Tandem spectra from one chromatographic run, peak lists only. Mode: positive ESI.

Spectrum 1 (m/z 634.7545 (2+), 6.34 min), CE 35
<m_z>616.743 617.245 607.739 178.287 608.240 625.748 626.248 556.282 175.119 120.080 616.246 560.159 598.734 498.233 445.251 647.337 630.830 607.244</m_z>
<y>1.000 0.827 0.400 0.308 0.289 0.211 0.183 0.174 0.146 0.122 0.109 0.095 0.085 0.077 0.074 0.067 0.065 0.064</y>

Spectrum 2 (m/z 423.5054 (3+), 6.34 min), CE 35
<m_z>411.498 120.080 411.832 445.251 556.283 405.495 175.119 336.122 331.208 388.230 185.103 412.166 102.054 149.614 417.502 309.609 327.117 274.187</m_z>
<y>1.000 0.892 0.712 0.583 0.442 0.423 0.414 0.392 0.354 0.348 0.315 0.295 0.280 0.244 0.221 0.214 0.209 0.201</y>

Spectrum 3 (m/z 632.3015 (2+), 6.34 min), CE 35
<m_z>632.301 645.330 758.414 120.081 445.251 574.294 159.076 187.071 646.333 141.066 175.119 905.482 759.416 623.297 619.271 359.120 506.188 244.093</m_z>
<y>1.000 0.729 0.364 0.304 0.303 0.273 0.210 0.207 0.167 0.149 0.137 0.129 0.122 0.097 0.093 0.089 0.077 0.070</y>

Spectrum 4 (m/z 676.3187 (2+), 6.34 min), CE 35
<m_z>676.318 645.330 646.333 759.417 120.080 445.251 574.292 758.413 102.054 145.060 906.484 175.119 446.254 575.296 667.311 760.418 1078.534 647.336</m_z>
<y>1.000 0.216 0.190 0.151 0.148 0.133 0.110 0.107 0.100 0.099 0.099 0.084 0.080 0.072 0.064 0.062 0.061 0.059</y>

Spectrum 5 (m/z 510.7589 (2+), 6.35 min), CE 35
<m_z>235.108 263.102 646.333 86.096 236.111 645.331 445.252 575.296 120.081 264.106 446.254 574.293 376.186 759.417 175.119 647.336 377.190 380.212</m_z>
<y>1.000 0.522 0.452 0.384 0.365 0.282 0.274 0.265 0.240 0.221 0.216 0.213 0.175 0.160 0.134 0.133 0.118 0.104</y>

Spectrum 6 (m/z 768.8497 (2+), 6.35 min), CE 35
<m_z>768.849 645.331 445.252 1077.530 758.415 905.482 574.294 759.844 187.071 175.119 675.818 120.081 892.367 1078.533 1020.510 141.066 760.346 159.076</m_z>
<y>1.000 0.230 0.145 0.143 0.141 0.125 0.102 0.091 0.085 0.062 0.061 0.057 0.044 0.044 0.044 0.041 0.040 0.039</y>

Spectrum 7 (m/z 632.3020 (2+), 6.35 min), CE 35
<m_z>646.333 645.330 120.080 759.417 187.071 178.289 445.251 633.804 159.076 758.414 575.295 574.294 647.333 623.799 141.065 175.119 446.254 906.482</m_z>
<y>1.000 0.941 0.829 0.598 0.464 0.432 0.432 0.410 0.405 0.395 0.390 0.390 0.365 0.326 0.305 0.302 0.245 0.196</y>

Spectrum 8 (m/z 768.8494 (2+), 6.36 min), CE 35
<m_z>645.330 646.333 1078.532 445.251 187.071 770.352 906.485 760.345 758.414 574.294 759.417 178.291 120.080 175.118 905.481 676.318 575.297 760.847</m_z>
<y>1.000 0.947 0.928 0.870 0.790 0.761 0.732 0.686 0.677 0.595 0.565 0.562 0.516 0.500 0.496 0.463 0.420 0.417</y>

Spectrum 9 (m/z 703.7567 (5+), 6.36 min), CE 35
<m_z>274.092 954.180 204.086 763.397 953.847 911.493 953.512 763.898 910.990 954.513 940.002 292.103 186.076 173.128 126.055 911.992 201.123 764.398</m_z>
<y>1.000 0.506 0.476 0.462 0.458 0.445 0.388 0.371 0.366 0.355 0.320 0.319 0.310 0.300 0.283 0.271 0.244 0.240</y>

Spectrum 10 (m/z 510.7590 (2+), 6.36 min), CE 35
<m_z>235.107 646.335 86.096 445.252 263.102 236.111 574.295 178.287 264.106 647.335 645.335 85.792 203.857 575.298 120.081 235.840 446.252 880.642</m_z>
<y>1.000 0.559 0.518 0.514 0.468 0.442 0.345 0.307 0.303 0.276 0.268 0.251 0.225 0.207 0.205 0.197 0.187 0.180</y>

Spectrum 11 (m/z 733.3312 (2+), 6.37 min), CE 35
<m_z>733.331 645.331 445.252 758.415 574.294 905.483 1077.531 185.056 242.077 187.071 120.081 724.326 175.119 646.334 632.302 821.330 724.828 1078.533</m_z>
<y>1.000 0.485 0.300 0.295 0.245 0.216 0.205 0.161 0.137 0.132 0.130 0.120 0.119 0.115 0.105 0.099 0.097 0.094</y>

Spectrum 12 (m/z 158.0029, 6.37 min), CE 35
<m_z>78.997 97.007 106.992 125.002 60.986 95.085 75.935 80.945 67.054</m_z>
<y>1.000 0.968 0.581 0.279 0.214 0.079 0.079 0.064 0.043</y>

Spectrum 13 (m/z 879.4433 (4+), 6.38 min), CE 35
<m_z>274.091 1021.874 1021.539 1021.205 953.847 953.513 954.180 1216.643 1022.207 1075.891 1216.141 292.102 173.128 1075.560 954.516 149.611 204.086 1217.141</m_z>
<y>1.000 0.786 0.612 0.586 0.551 0.540 0.500 0.395 0.381 0.343 0.336 0.322 0.310 0.300 0.288 0.272 0.264 0.260</y>

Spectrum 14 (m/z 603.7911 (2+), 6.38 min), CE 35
<m_z>645.330 120.080 603.790 445.251 574.293 758.414 646.333 284.087 403.161 302.098 431.155 175.119 544.239 169.060 235.108 759.416 421.171 562.249</m_z>
<y>1.000 0.649 0.581 0.470 0.419 0.359 0.259 0.244 0.178 0.165 0.162 0.157 0.146 0.126 0.102 0.101 0.096 0.096</y>

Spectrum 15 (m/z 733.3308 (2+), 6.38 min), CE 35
<m_z>645.331 646.334 445.252 759.417 574.294 1078.533 906.486 185.056 758.415 734.835 242.077 724.828 187.071 120.081 446.255 175.119 632.803 575.297</m_z>
<y>1.000 0.828 0.692 0.615 0.513 0.511 0.497 0.487 0.486 0.484 0.445 0.416 0.411 0.398 0.364 0.360 0.335 0.311</y>

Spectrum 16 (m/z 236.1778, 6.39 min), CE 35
<m_z>86.096 87.099 58.065</m_z>
<y>1.000 0.544 0.047</y>

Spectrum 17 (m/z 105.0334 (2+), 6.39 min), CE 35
<m_z>95.049 105.033 77.038 51.023</m_z>
<y>1.000 0.541 0.422 0.146</y>

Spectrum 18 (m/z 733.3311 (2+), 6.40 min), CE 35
<m_z>734.834 646.333 645.330 445.251 1079.536 759.417 120.080 725.328 907.488 647.336 187.071 185.055 242.077 906.485 760.419 175.119 446.254 758.414</m_z>
<y>1.000 0.658 0.596 0.478 0.449 0.433 0.362 0.360 0.359 0.348 0.347 0.336 0.325 0.316 0.315 0.305 0.296 0.295</y>

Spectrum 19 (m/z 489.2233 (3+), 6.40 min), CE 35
<m_z>445.252 645.331 574.294 120.081 708.246 102.055 821.330 175.119 646.333 446.254 175.071 388.230 575.296 201.087 187.071 203.066 690.235 709.249</m_z>
<y>1.000 0.703 0.693 0.384 0.305 0.245 0.225 0.225 0.222 0.219 0.211 0.202 0.176 0.161 0.152 0.126 0.116 0.108</y>

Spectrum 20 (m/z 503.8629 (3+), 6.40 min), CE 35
<m_z>445.251 574.293 645.330 175.119 556.283 865.246 388.230 102.055 752.163 446.254 120.081 575.296 734.153 866.248 201.087 331.209 278.645 936.282</m_z>
<y>1.000 0.491 0.335 0.256 0.250 0.239 0.237 0.216 0.210 0.190 0.157 0.127 0.124 0.120 0.116 0.114 0.092 0.086</y>

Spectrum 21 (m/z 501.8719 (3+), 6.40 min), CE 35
<m_z>501.872 445.251 463.529 463.864 120.081 175.119 495.869 496.201 645.330 574.293 300.066 264.074 651.273 464.198 175.071 472.218 496.534 158.092</m_z>
<y>1.000 0.085 0.072 0.065 0.046 0.046 0.037 0.035 0.034 0.033 0.029 0.028 0.026 0.025 0.024 0.024 0.022 0.020</y>

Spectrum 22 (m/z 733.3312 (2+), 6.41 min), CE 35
<m_z>734.834 178.286 735.335 646.333 647.332 446.255 445.252 908.486 242.077 1080.536 907.490 185.055 178.295 759.417 735.839 120.080 760.422 645.332</m_z>
<y>1.000 0.768 0.393 0.317 0.224 0.181 0.159 0.158 0.155 0.139 0.133 0.132 0.122 0.121 0.120 0.119 0.115 0.114</y>

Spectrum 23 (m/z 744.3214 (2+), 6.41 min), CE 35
<m_z>744.321 686.807 687.309 175.119 583.159 735.812 905.482 445.251 735.316 178.291 468.132 396.148 725.357 550.259 158.092 906.485 407.201 185.055</m_z>
<y>1.000 0.102 0.066 0.041 0.030 0.023 0.023 0.021 0.019 0.017 0.014 0.013 0.012 0.011 0.011 0.010 0.010 0.010</y>

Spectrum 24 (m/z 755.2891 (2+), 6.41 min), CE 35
<m_z>737.281 746.288 728.275 746.789 737.782 728.776 556.284 719.270 719.769 175.119 655.317 710.265 538.273 445.252 645.332 768.400 736.784 745.793</m_z>
<y>1.000 0.822 0.807 0.750 0.689 0.600 0.532 0.498 0.354 0.248 0.200 0.181 0.180 0.171 0.141 0.140 0.136 0.129</y>

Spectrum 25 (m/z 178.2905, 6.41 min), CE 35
<m_z>55.934 63.942 43.018 45.033 91.054 102.028 88.903 51.940 67.947 80.945 72.013 47.919 59.958</m_z>
<y>1.000 0.712 0.691 0.476 0.446 0.427 0.420 0.409 0.401 0.393 0.372 0.351 0.339</y>

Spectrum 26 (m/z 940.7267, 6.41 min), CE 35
<m_z>764.379 101.009 594.495 99.005 260.087 298.325</m_z>
<y>1.000 0.924 0.895 0.874 0.855 0.833</y>

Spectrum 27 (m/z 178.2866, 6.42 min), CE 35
<m_z>55.934 91.054 73.028 114.971 63.942 84.960 107.073 43.018 68.942 59.940 80.945 139.124 64.942 121.854 65.917 42.034</m_z>
<y>1.000 0.826 0.504 0.484 0.417 0.387 0.384 0.379 0.373 0.372 0.340 0.327 0.317 0.299 0.297 0.295</y>

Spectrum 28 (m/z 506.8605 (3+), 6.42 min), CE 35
<m_z>445.251 574.294 175.071 645.331 388.229 175.119 203.066 120.080 102.055 659.260 130.049 556.283 446.255 501.192 178.290 575.297 185.055 331.209</m_z>
<y>1.000 0.458 0.334 0.293 0.257 0.241 0.206 0.191 0.176 0.176 0.167 0.166 0.161 0.159 0.144 0.129 0.121 0.116</y>

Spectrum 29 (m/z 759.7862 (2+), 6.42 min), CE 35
<m_z>759.787 751.282 750.781 751.785 175.118 445.251 149.614 556.282 645.329 149.604 149.624 742.278 742.776 905.478 736.275 737.787 741.775 574.293</m_z>
<y>1.000 0.800 0.478 0.349 0.306 0.277 0.264 0.213 0.196 0.187 0.187 0.174 0.133 0.131 0.125 0.114 0.112 0.111</y>

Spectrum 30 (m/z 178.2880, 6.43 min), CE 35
<m_z>55.934 91.054 84.960 63.942 68.943 42.034 114.971 73.028 45.033 43.018 116.966 68.901 62.016 154.969 56.935 52.971</m_z>
<y>1.000 0.755 0.748 0.599 0.557 0.472 0.456 0.441 0.359 0.344 0.344 0.337 0.336 0.326 0.325 0.304</y>

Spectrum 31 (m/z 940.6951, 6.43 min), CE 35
<m_z>131.897 173.128 426.883 508.611 703.271 346.323 159.019 118.941 354.175 114.884 111.858</m_z>
<y>1.000 0.999 0.999 0.996 0.966 0.926 0.917 0.899 0.876 0.871 0.765</y>

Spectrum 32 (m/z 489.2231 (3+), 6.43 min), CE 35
<m_z>445.251 645.329 574.293 120.080 102.054 708.245 446.253 646.332 175.118 149.614 388.229 575.296 175.071 201.086 149.624 187.071 709.248 149.603</m_z>
<y>1.000 0.713 0.614 0.510 0.326 0.325 0.316 0.284 0.283 0.263 0.260 0.250 0.243 0.203 0.200 0.196 0.185 0.179</y>

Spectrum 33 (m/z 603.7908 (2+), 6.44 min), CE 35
<m_z>645.330 603.790 120.080 445.250 574.293 758.414 646.333 431.155 284.087 544.238 175.119 403.160 302.098 759.421 562.249 615.276 534.253 243.144</m_z>
<y>1.000 0.542 0.525 0.424 0.418 0.223 0.214 0.202 0.197 0.170 0.144 0.130 0.118 0.094 0.091 0.090 0.082 0.079</y>

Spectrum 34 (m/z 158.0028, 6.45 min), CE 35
<m_z>78.997 97.007 106.992 125.002 60.986 75.935 56.965 80.945</m_z>
<y>1.000 0.918 0.531 0.247 0.186 0.097 0.054 0.043</y>

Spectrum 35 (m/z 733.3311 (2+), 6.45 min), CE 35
<m_z>733.330 645.330 758.414 445.251 574.293 1077.530 905.482 242.077 185.055 187.071 120.080 724.325 632.301 175.118 646.333 389.130 1078.533 759.418</m_z>
<y>1.000 0.503 0.309 0.301 0.249 0.231 0.231 0.171 0.158 0.140 0.128 0.122 0.119 0.108 0.107 0.105 0.095 0.090</y>

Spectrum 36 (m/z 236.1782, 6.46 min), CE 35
<m_z>86.096 87.099</m_z>
<y>1.000 0.542</y>

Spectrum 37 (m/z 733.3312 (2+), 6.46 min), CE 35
<m_z>645.330 646.333 445.250 759.417 1078.533 906.484 187.071 758.413 734.833 242.077 120.080 185.055 574.293 175.118 446.254 575.296 724.826 905.481</m_z>
<y>1.000 0.741 0.720 0.699 0.668 0.625 0.553 0.535 0.526 0.481 0.475 0.429 0.422 0.413 0.365 0.360 0.338 0.282</y>

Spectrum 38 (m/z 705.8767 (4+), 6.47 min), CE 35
<m_z>703.894 851.992 879.999 851.488 173.128 880.499 891.467 891.969 201.123 852.490 594.981 169.133 455.753 892.469 594.648 753.430 491.270 919.979</m_z>
<y>1.000 0.599 0.566 0.557 0.475 0.447 0.410 0.405 0.389 0.310 0.284 0.279 0.225 0.221 0.214 0.211 0.210 0.205</y>

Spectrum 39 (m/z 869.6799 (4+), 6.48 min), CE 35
<m_z>274.091 1008.524 940.830 1008.858 1157.144 1156.641 941.163 981.871 204.086 1370.763 982.205 173.128 940.496 292.102 1008.190 1157.643 1062.540 201.123</m_z>
<y>1.000 0.638 0.568 0.416 0.401 0.385 0.373 0.360 0.347 0.347 0.312 0.291 0.287 0.285 0.283 0.273 0.265 0.244</y>

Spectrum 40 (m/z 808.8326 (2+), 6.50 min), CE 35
<m_z>808.832 645.331 759.844 445.252 1077.530 905.482 758.415 574.294 256.093 175.119 760.346 120.081 799.827 428.141 313.114 442.157 1020.509 238.082</m_z>
<y>1.000 0.203 0.160 0.145 0.132 0.122 0.119 0.099 0.075 0.059 0.051 0.041 0.040 0.038 0.037 0.035 0.034 0.032</y>

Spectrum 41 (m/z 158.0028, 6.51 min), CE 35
<m_z>78.997 97.007 106.992 125.002 60.986 75.935 80.945</m_z>
<y>1.000 0.814 0.495 0.228 0.181 0.080 0.044</y>

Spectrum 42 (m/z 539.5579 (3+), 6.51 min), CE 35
<m_z>445.251 645.330 574.293 761.272 120.080 859.248 646.333 388.229 874.356 175.118 762.275 575.296 446.253 201.086 712.181 972.333 486.670 323.169</m_z>
<y>1.000 0.848 0.691 0.499 0.360 0.227 0.209 0.183 0.182 0.178 0.164 0.162 0.159 0.153 0.140 0.132 0.130 0.123</y>

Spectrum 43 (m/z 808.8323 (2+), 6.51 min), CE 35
<m_z>810.336 760.846 646.333 1079.536 178.284 645.331 445.251 761.348 256.092 907.487 759.416 175.118 446.254 906.484 647.335 574.293 800.830 810.835</m_z>
<y>1.000 0.406 0.269 0.233 0.220 0.215 0.173 0.167 0.156 0.156 0.153 0.147 0.147 0.141 0.134 0.120 0.112 0.108</y>

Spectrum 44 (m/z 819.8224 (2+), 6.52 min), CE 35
<m_z>819.822 770.834 771.335 677.801 178.292 905.480 779.839 761.828 175.118 636.185 445.251 643.292</m_z>
<y>1.000 0.514 0.131 0.048 0.041 0.032 0.029 0.029 0.028 0.027 0.025 0.021</y>

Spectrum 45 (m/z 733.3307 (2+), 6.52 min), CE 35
<m_z>733.331 645.331 758.415 445.251 574.294 905.482 1077.531 185.055 120.080 242.077 187.071 632.302 646.333 724.326 175.119 724.827 389.130 1078.533</m_z>
<y>1.000 0.474 0.306 0.275 0.226 0.210 0.205 0.154 0.147 0.138 0.128 0.122 0.114 0.105 0.102 0.098 0.089 0.085</y>

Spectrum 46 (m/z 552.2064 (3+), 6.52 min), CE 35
<m_z>552.206 519.547 519.881 520.215 149.610 445.251 149.620 457.526 149.600 645.330 175.119 442.657 574.292 149.630 326.579 120.080 178.289 513.877</m_z>
<y>1.000 0.884 0.521 0.187 0.135 0.129 0.110 0.095 0.089 0.084 0.074 0.073 0.068 0.065 0.060 0.049 0.044 0.043</y>

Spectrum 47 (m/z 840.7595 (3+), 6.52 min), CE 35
<m_z>840.759 1048.503 779.719 997.980 1105.045 1048.001 313.187 779.385 157.133 997.478 1104.543 859.427 858.926 915.948 1073.563 780.054 916.448 1049.004</m_z>
<y>1.000 0.833 0.731 0.715 0.687 0.678 0.676 0.642 0.620 0.617 0.558 0.531 0.431 0.426 0.421 0.393 0.354 0.354</y>

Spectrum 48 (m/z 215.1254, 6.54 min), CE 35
<m_z>215.125 81.070 93.057 43.018 95.085 75.026 109.064 93.036 91.054 67.054 184.081 189.987 145.830 49.901 55.898</m_z>
<y>1.000 0.129 0.116 0.111 0.077 0.071 0.067 0.061 0.061 0.060 0.055 0.054 0.051 0.049 0.047</y>

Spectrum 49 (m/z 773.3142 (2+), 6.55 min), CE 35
<m_z>724.325 773.313 645.331 724.827 445.251 758.415 574.293 905.482 1077.531 242.077 371.119 175.118 803.319 543.167 214.082 127.050 120.080 646.334</m_z>
<y>1.000 0.953 0.477 0.384 0.281 0.271 0.256 0.255 0.203 0.166 0.117 0.111 0.109 0.098 0.092 0.083 0.078 0.076</y>

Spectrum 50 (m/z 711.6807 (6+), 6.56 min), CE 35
<m_z>221.129 804.594 711.682 804.394 804.794 232.141 804.995 120.081 922.960 249.123 923.211 805.195 922.710 804.193 129.102 136.076 460.252 969.226</m_z>
<y>1.000 0.743 0.726 0.480 0.465 0.457 0.422 0.275 0.255 0.229 0.217 0.189 0.188 0.180 0.175 0.162 0.161 0.147</y>

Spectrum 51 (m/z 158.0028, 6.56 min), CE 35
<m_z>78.997 97.007 106.992 125.002 60.986 75.935 63.002 80.945 56.965</m_z>
<y>1.000 0.934 0.559 0.249 0.245 0.087 0.048 0.047 0.040</y>

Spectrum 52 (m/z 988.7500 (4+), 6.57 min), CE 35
<m_z>988.748 882.409 882.076 881.741 1194.681 882.744 1195.683 768.471 843.732 919.769 897.511 883.078 843.398 844.066 920.103 996.579 751.377 1196.687</m_z>
<y>1.000 0.145 0.128 0.095 0.089 0.065 0.051 0.034 0.031 0.029 0.027 0.025 0.025 0.025 0.025 0.024 0.023 0.023</y>

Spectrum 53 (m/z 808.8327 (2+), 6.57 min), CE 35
<m_z>808.832 645.330 759.844 1077.532 445.251 905.482 758.414 574.293 256.092 175.118 760.345 799.826 120.080 428.140 1020.510 238.082 442.157 313.114</m_z>
<y>1.000 0.193 0.163 0.142 0.131 0.107 0.102 0.090 0.070 0.054 0.049 0.040 0.039 0.034 0.033 0.033 0.031 0.030</y>

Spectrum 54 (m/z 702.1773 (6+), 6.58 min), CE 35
<m_z>221.129 793.189 702.180 792.989 793.390 793.590 232.141 120.081 908.705 908.454 249.123 792.788 955.220 793.790 129.102 908.955 954.970 136.076</m_z>
<y>1.000 0.778 0.663 0.562 0.507 0.477 0.460 0.268 0.238 0.227 0.212 0.209 0.208 0.189 0.183 0.179 0.163 0.152</y>

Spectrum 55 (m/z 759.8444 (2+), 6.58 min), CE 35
<m_z>645.331 445.252 238.082 574.294 295.104 905.483 187.071 1077.531 442.157 614.205 874.357 175.119 120.081 169.061 596.195 646.334 750.839 632.302</m_z>
<y>1.000 0.686 0.535 0.515 0.489 0.450 0.437 0.436 0.354 0.304 0.283 0.242 0.200 0.182 0.176 0.170 0.161 0.160</y>

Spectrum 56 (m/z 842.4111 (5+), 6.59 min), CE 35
<m_z>221.129 842.414 991.235 991.486 990.985 232.140 991.736 990.734 120.081 249.123 1077.541 955.222 129.102 1077.040 976.980 991.986 977.230 955.472</m_z>
<y>1.000 0.953 0.864 0.838 0.679 0.443 0.434 0.275 0.262 0.196 0.179 0.175 0.172 0.163 0.161 0.147 0.146 0.134</y>

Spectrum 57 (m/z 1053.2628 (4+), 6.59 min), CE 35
<m_z>1053.263 221.128 232.140 1320.975 1321.309 1321.645 120.081 854.947 1321.977 855.448 249.123 178.286 1273.288 991.236 990.982 1320.644 1210.934 117.028</m_z>
<y>1.000 0.170 0.109 0.097 0.095 0.068 0.044 0.038 0.038 0.032 0.031 0.031 0.030 0.029 0.029 0.028 0.026 0.025</y>

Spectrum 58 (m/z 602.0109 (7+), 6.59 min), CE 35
<m_z>221.128 136.075 347.167 232.140 460.250 660.991 661.324 718.350 249.123 120.080 718.148 661.157 718.550 750.761 602.008 222.131 129.102 661.491</m_z>
<y>1.000 0.966 0.923 0.679 0.502 0.412 0.298 0.290 0.269 0.263 0.260 0.221 0.203 0.194 0.190 0.181 0.171 0.136</y>

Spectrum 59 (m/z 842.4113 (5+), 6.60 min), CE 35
<m_z>842.410 990.982 221.128 991.232 990.731 232.140 120.080 1077.038 249.123 991.733 1077.540 991.483 1210.934 954.970 976.728 976.977 129.102 855.448</m_z>
<y>1.000 0.487 0.453 0.350 0.298 0.233 0.116 0.105 0.102 0.092 0.088 0.087 0.081 0.074 0.071 0.065 0.064 0.061</y>

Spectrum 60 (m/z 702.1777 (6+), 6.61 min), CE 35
<m_z>221.128 793.188 793.387 232.140 793.790 149.614 120.080 908.704 149.624 149.604 129.102 908.954 249.123 793.987 955.469 862.186 699.844 136.075</m_z>
<y>1.000 0.852 0.728 0.421 0.321 0.318 0.251 0.249 0.244 0.240 0.232 0.230 0.229 0.228 0.187 0.168 0.164 0.159</y>

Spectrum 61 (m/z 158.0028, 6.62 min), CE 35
<m_z>97.007 78.997 125.002 106.992 60.986 120.023 75.935</m_z>
<y>1.000 0.438 0.304 0.280 0.104 0.061 0.049</y>

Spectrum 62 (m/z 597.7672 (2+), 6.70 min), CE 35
<m_z>175.107 489.229 118.086 129.102 289.150 418.192 120.080 706.303 102.055 688.291 446.151 187.071 490.233 428.140 602.314 232.129 271.139 777.338</m_z>
<y>1.000 0.901 0.796 0.604 0.588 0.551 0.499 0.396 0.271 0.253 0.249 0.246 0.228 0.224 0.222 0.209 0.208 0.202</y>

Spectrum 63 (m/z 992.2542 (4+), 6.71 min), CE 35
<m_z>992.254 882.076 882.410 881.742 1208.698 882.744 1209.700 919.771 843.735 911.529 844.068 782.487 751.378 920.106 272.171 110.249 919.437 110.221</m_z>
<y>1.000 0.143 0.114 0.111 0.076 0.057 0.053 0.038 0.038 0.032 0.026 0.026 0.026 0.026 0.026 0.024 0.023 0.022</y>

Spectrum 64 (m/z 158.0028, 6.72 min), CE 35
<m_z>97.007 78.997 106.992 125.002 60.986 120.023 75.935</m_z>
<y>1.000 0.461 0.256 0.255 0.094 0.078 0.054</y>

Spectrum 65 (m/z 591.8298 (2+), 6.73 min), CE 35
<m_z>749.455 434.203 120.080 591.829 750.459 325.223 270.108 269.124 213.087 326.171 435.206 166.086 307.213 155.081 650.387 417.176 425.240 389.182</m_z>
<y>1.000 0.942 0.635 0.370 0.351 0.298 0.256 0.240 0.224 0.210 0.180 0.178 0.177 0.164 0.143 0.125 0.101 0.100</y>

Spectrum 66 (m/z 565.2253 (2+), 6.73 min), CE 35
<m_z>120.081 177.087 230.077 324.156 235.108 90.055 806.298 87.055 159.076 88.039 207.113 520.703 556.221 121.084 473.164 789.273</m_z>
<y>1.000 0.609 0.096 0.090 0.086 0.082 0.071 0.065 0.061 0.059 0.055 0.054 0.049 0.046 0.046 0.045</y>

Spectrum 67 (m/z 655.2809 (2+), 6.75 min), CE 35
<m_z>175.108 489.230 118.086 289.151 129.102 418.193 120.081 821.329 187.071 242.077 708.245 602.313 271.140 185.056 561.178 892.365 232.129 102.055</m_z>
<y>1.000 0.851 0.682 0.652 0.504 0.461 0.413 0.391 0.320 0.260 0.253 0.253 0.234 0.228 0.221 0.216 0.216 0.185</y>

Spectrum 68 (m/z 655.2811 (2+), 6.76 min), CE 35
<m_z>175.107 489.229 118.086 289.150 129.102 418.192 490.231 120.080 822.332 185.055 709.248 893.365 187.071 172.071 178.284 708.244 175.071 242.077</m_z>
<y>1.000 0.807 0.722 0.458 0.453 0.450 0.353 0.322 0.319 0.284 0.278 0.275 0.268 0.239 0.239 0.192 0.191 0.189</y>

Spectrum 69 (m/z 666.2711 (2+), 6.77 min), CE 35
<m_z>666.269 149.609 149.619 943.409 672.295 185.055 511.211 771.362 311.132 149.600 149.629 657.264 175.071 187.071 203.066 130.049 242.076 657.768</m_z>
<y>1.000 0.357 0.347 0.292 0.264 0.236 0.224 0.220 0.219 0.208 0.193 0.189 0.174 0.165 0.161 0.154 0.145 0.119</y>

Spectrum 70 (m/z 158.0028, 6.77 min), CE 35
<m_z>78.997 97.007 106.992 125.002 60.986 75.935 93.946 95.085</m_z>
<y>1.000 0.938 0.553 0.242 0.221 0.096 0.054 0.046</y>

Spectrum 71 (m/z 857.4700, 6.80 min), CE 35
<m_z>857.469 817.319 855.768 817.443 817.193 260.106 855.667 855.567 178.291 852.867 817.068 817.570 855.967 725.928 817.694 789.974</m_z>
<y>1.000 0.090 0.062 0.061 0.046 0.039 0.035 0.035 0.033 0.031 0.030 0.026 0.026 0.025 0.025 0.023</y>

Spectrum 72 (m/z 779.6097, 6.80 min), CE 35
<m_z>779.608 726.617 726.505 726.728 726.840 260.106 777.973 178.285 777.789 726.948 775.422 774.422 726.398</m_z>
<y>1.000 0.091 0.081 0.066 0.064 0.037 0.036 0.036 0.034 0.032 0.030 0.027 0.025</y>

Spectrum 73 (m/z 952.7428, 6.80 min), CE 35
<m_z>952.742 950.631 950.964 950.516 950.743 260.106 946.294 933.934 950.853 178.286 934.075 950.292 950.406 933.793 947.738 947.626 789.973 913.696</m_z>
<y>1.000 0.074 0.072 0.044 0.043 0.042 0.039 0.038 0.036 0.036 0.035 0.031 0.031 0.030 0.029 0.029 0.026 0.026</y>

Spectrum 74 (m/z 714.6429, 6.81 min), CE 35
<m_z>714.642 713.142 713.058 654.056 260.106 654.156 602.680 149.617 678.382</m_z>
<y>1.000 0.114 0.070 0.067 0.060 0.060 0.053 0.045 0.043</y>

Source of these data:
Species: Homo sapiens
Acquired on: Thermo Orbitrap Fusion Lumos Tribrid
Study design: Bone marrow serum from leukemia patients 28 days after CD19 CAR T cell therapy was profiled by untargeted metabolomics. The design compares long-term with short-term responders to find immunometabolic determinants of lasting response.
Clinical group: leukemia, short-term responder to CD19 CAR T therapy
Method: reversed-phase positive
Material: bone marrow serum
Treatment: CD19 CAR T cell therapy
Time: day 28 after CAR T infusion
Title: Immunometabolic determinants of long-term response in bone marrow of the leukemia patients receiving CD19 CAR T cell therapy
